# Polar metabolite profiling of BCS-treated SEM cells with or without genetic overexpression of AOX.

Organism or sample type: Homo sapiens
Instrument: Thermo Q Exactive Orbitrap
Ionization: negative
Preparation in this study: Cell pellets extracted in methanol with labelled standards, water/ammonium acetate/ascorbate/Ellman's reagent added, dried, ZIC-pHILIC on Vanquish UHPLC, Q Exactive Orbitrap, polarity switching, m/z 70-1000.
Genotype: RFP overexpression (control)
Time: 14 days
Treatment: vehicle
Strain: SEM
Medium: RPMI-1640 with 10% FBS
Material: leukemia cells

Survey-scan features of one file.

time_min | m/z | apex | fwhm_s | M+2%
8.52 | 424.054 | 8.4e4 | 14 | -
8.52 | 399.042 | 7.6e4 | 26 | -
8.52 | 244.046 | 7.3e4 | 6 | -
8.55 | 664.119 | 2.7e5 | 9 | -
8.55 | 145.050 | 1.8e5 | 29 | -
8.55 | 562.954 | 1.7e5 | 13 | -
8.55 | 141.980 | 1.2e5 | 14 | -
8.55 | 506.980 | 1.1e5 | 11 | -
8.55 | 280.972 | 8.3e4 | 12 | -
8.55 | 200.174 | 7.2e4 | 9 | -
8.57 | 290.088 | 7.1e4 | 9 | -
8.57 | 139.984 | 1.5e6 | 12 | -
8.57 | 171.066 | 1.5e5 | 30 | -
8.57 | 173.082 | 1.3e5 | 27 | -
8.57 | 92.022 | 1.2e5 | 26 | -
8.57 | 372.971 | 9.4e4 | 13 | -
8.57 | 123.902 | 6.6e4 | 14 | -
8.60 | 364.991 | 1.1e6 | 3 | 9
8.60 | 380.063 | 7.6e5 | 3 | -
8.60 | 334.046 | 6.3e5 | 3 | -
8.60 | 307.048 | 3.2e5 | 4 | -
8.60 | 426.070 | 2.4e5 | 6 | -
8.60 | 380.050 | 1.7e5 | 3 | -
8.60 | 351.037 | 1.6e5 | 3 | -
8.60 | 425.085 | 1.3e5 | 4 | -
8.60 | 231.051 | 1.2e5 | 9 | -
8.60 | 378.048 | 1.2e5 | 3 | -
8.60 | 352.069 | 1.1e5 | 4 | -
8.60 | 172.958 | 9.6e4 | 21 | -
8.60 | 149.009 | 9.0e4 | 26 | -
8.60 | 118.014 | 8.9e4 | 27 | -
8.60 | 114.056 | 7.9e4 | 15 | -
8.60 | 546.957 | 7.7e4 | 14 | -
8.60 | 294.179 | 7.5e4 | 5 | -
8.60 | 230.030 | 6.9e4 | 5 | -
8.60 | 423.059 | 6.8e4 | 19 | -
8.60 | 297.883 | 6.8e4 | 29 | -
8.60 | 274.000 | 6.6e4 | 3 | -
8.60 | 306.052 | 6.6e4 | 3 | -
8.60 | 241.217 | 6.6e4 | 29 | -
